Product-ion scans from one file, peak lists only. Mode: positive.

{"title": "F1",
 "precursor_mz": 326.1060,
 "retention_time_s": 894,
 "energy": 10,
 "data": {"90.9812": 1, "126.0221": 63, "173.0962": 12, "201.0912": 23, "244.0288": 2, "262.0387": 22, "280.0492": 18, "285.0550": 29, "285.0762": 4, "285.9106": 1, "300.0674": 4, "303.0652": 14, "303.9212": 2, "326.1052": 100}}

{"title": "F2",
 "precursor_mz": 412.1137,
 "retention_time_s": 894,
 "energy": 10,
 "data": {"70.9443": 2, "70.9633": 1, "104.9329": 2, "133.9232": 2, "152.1264": 2, "152.9041": 2, "178.2265": 6, "191.8472": 2, "252.2932": 2, "276.7050": 2, "293.1974": 2, "294.8139": 2, "374.8216": 2, "389.8571": 2, "412.1138": 100}}

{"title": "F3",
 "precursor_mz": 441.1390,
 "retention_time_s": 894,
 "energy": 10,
 "data": {"137.0579": 17, "265.1059": 85, "265.1411": 3, "266.0802": 4, "266.1094": 8, "313.0910": 71, "314.0946": 7, "315.1797": 6, "358.9853": 2, "376.9957": 20, "381.0859": 2, "382.0337": 3, "395.0065": 19, "399.0955": 3, "400.0125": 3, "401.1114": 2, "418.0219": 3, "441.1388": 100}}

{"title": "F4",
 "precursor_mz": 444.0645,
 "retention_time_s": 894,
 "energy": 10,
 "data": {"56.9754": 3, "191.0912": 3, "233.0321": 3, "235.1172": 4, "269.8070": 3, "297.1551": 2, "323.1700": 9, "341.0909": 11, "343.6823": 3, "343.8142": 3, "351.2017": 4, "381.2121": 16, "385.2536": 3, "403.0373": 15, "421.0479": 100, "421.1389": 4, "427.2175": 8, "439.0588": 63}}

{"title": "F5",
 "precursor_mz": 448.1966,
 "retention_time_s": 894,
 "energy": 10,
 "data": {"90.0892": 6, "162.1107": 2, "183.0787": 1, "194.1159": 1, "237.1834": 2, "238.1061": 6, "255.1217": 2, "272.1634": 3, "273.0738": 1, "384.9502": 1, "385.2141": 1, "389.1107": 1, "407.0620": 2, "408.0153": 1, "425.0752": 4, "443.0852": 1, "448.1958": 100}}

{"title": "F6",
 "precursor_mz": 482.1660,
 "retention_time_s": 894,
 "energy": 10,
 "data": {"69.0143": 3, "109.9668": 5, "189.0542": 6, "290.3353": 5, "303.7426": 5, "306.1338": 24, "365.0864": 51, "379.1012": 5, "396.2261": 6, "423.0999": 6, "433.3076": 6, "433.3378": 4, "441.0531": 6, "482.1684": 100}}

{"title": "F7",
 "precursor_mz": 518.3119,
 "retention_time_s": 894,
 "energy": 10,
 "data": {"89.0595": 1, "103.0385": 3, "133.0849": 3, "147.0639": 1, "177.1108": 2, "191.0898": 1, "235.1155": 1, "323.1674": 1, "455.2450": 1, "473.2555": 21, "518.3130": 100}}

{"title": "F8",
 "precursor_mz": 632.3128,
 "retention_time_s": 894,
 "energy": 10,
 "data": {"50.9923": 4, "86.9412": 5, "88.1006": 5, "141.0459": 4, "167.8094": 4, "190.0948": 5, "218.9902": 6, "307.1100": 5, "360.0696": 5, "370.1669": 5, "375.9669": 5, "448.3375": 6, "468.3904": 5, "490.3786": 5, "511.2899": 6, "523.5013": 5, "632.3127": 100}}

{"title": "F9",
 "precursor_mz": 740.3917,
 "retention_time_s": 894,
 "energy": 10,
 "data": {"70.9723": 5, "76.0702": 5, "96.9645": 5, "158.0379": 5, "165.9133": 3, "177.1123": 7, "197.1155": 5, "225.1619": 4, "321.1554": 3, "383.3466": 4, "408.6580": 5, "519.7171": 4, "547.3321": 100, "595.3691": 5, "601.1091": 5, "679.6771": 4, "719.3987": 5, "740.3878": 22}}

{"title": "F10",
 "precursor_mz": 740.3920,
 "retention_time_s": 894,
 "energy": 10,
 "data": {"156.8141": 5, "202.0506": 5, "239.1960": 4, "268.8982": 5, "334.7364": 3, "376.4441": 4, "442.5284": 5, "475.3176": 4, "547.3329": 100, "577.1602": 5, "610.9496": 5, "713.4214": 5, "719.1105": 5, "725.3409": 5, "740.3909": 38}}

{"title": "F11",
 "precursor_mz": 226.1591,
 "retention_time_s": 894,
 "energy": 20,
 "data": {"117.9799": 2, "143.9591": 1, "144.1384": 1, "161.9698": 2, "163.1482": 1, "180.1749": 2, "226.1593": 100}}

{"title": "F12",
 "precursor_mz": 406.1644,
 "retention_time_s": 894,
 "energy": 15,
 "data": {"113.8646": 1, "177.8390": 1, "180.8356": 1, "195.1380": 2, "201.8856": 1, "210.9315": 1, "228.1284": 1, "230.0867": 1, "230.1335": 2, "246.8645": 1, "267.1133": 3, "301.1004": 3, "309.0822": 1, "365.0835": 1, "383.1003": 2, "388.1337": 3, "388.1740": 1, "406.1642": 100}}

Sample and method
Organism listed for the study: Homo sapiens
Study: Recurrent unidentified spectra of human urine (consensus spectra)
